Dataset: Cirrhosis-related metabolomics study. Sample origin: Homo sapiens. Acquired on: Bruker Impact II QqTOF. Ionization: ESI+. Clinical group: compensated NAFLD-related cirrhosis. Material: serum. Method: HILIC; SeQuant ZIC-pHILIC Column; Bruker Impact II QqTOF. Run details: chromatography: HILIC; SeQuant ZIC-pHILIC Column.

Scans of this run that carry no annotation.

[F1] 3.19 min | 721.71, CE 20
strong (>30%): 89.06 103.08 133.09 147.11
medium (5-30%): 87.05 101.10 161.12 177.12 191.13 205.15

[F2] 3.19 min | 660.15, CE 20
strong (>30%): 89.06 103.08 133.09 147.11

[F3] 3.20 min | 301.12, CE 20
strong (>30%): 113.06

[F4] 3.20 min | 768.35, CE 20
strong (>30%): 89.06 103.08 133.09 147.11 333.15
medium (5-30%): 87.08 101.06 115.12 177.12 191.13

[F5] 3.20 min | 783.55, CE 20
strong (>30%): 89.06 101.10 103.08 129.10 133.09 147.11 177.12 191.13 357.29
medium (5-30%): 87.05

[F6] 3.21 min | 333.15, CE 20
strong (>30%): 301.13 315.14 333.15
medium (5-30%): 99.08 136.08 174.10 219.11 241.11 255.12 283.12

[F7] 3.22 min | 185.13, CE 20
strong (>30%): 98.06 126.10

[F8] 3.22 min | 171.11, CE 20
strong (>30%): 67.06 79.06 93.07 95.05 107.09 114.10 135.08 153.10

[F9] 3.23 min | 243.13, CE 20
strong (>30%): 139.08

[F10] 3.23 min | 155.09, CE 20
strong (>30%): 100.08 109.08 128.08

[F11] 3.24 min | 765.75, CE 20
strong (>30%): 89.06 103.08 133.09 147.11 177.12 191.13 333.15
medium (5-30%): 117.10 129.10 205.15

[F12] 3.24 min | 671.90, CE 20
strong (>30%): 89.06 103.08 133.09 147.11

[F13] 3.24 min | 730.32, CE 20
strong (>30%): 89.06 103.08 133.09 147.11
medium (5-30%): 87.05 87.08 101.06 101.10 145.13 191.13

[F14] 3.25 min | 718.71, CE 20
strong (>30%): 89.06 103.08 133.09 147.11 177.12
medium (5-30%): 101.10 159.14 161.12 191.14 333.15

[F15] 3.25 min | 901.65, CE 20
strong (>30%): 627.54 628.54
medium (5-30%): 89.06 103.08 625.52 629.55 887.58 888.58
weak (<5%): 87.08 133.09

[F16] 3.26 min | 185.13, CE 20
strong (>30%): 98.06 126.10
medium (5-30%): 70.07 100.08 125.11 127.10 143.12 185.13

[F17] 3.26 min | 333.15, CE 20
strong (>30%): 333.15
medium (5-30%): 96.05 136.08 148.08 174.10 190.09 215.12 231.12 291.14 315.14

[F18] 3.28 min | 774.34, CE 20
strong (>30%): 89.06 103.08 133.09 147.11 191.13 315.14 333.15
medium (5-30%): 101.06 101.10 177.12

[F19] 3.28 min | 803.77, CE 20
strong (>30%): 87.08 89.06 101.10 103.08 133.09 147.11 177.12 191.13 393.25
medium (5-30%): 145.13

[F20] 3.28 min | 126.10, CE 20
strong (>30%): 70.07 98.06

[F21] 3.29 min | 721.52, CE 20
strong (>30%): 89.06 103.08 133.09 147.11 333.15
medium (5-30%): 87.05 101.06 177.12 315.14 721.51

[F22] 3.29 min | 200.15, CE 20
strong (>30%): 184.14

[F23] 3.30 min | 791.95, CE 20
strong (>30%): 89.06 103.08 133.09 147.11 333.15
medium (5-30%): 101.10 159.14 177.12 191.13 334.15

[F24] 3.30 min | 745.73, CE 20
strong (>30%): 89.06 103.08 133.09 147.11 333.15 334.15
medium (5-30%): 101.06 101.10 177.12 191.14

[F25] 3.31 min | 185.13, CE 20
strong (>30%): 98.06 126.10
medium (5-30%): 100.08 125.11 127.10 143.12 185.13
weak (<5%): 70.07

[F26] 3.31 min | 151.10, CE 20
strong (>30%): 89.06

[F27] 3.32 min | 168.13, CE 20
strong (>30%): 89.06
medium (5-30%): 79.06 90.07 133.09 135.08 151.10
weak (<5%): 107.09

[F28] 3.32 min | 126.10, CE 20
strong (>30%): 70.07 98.06 126.10

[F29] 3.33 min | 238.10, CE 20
strong (>30%): 88.04 120.09 134.10 238.10

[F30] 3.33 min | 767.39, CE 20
strong (>30%): 89.06 333.15
medium (5-30%): 73.07 87.08 103.08 133.09 147.11 177.12 191.13 334.15
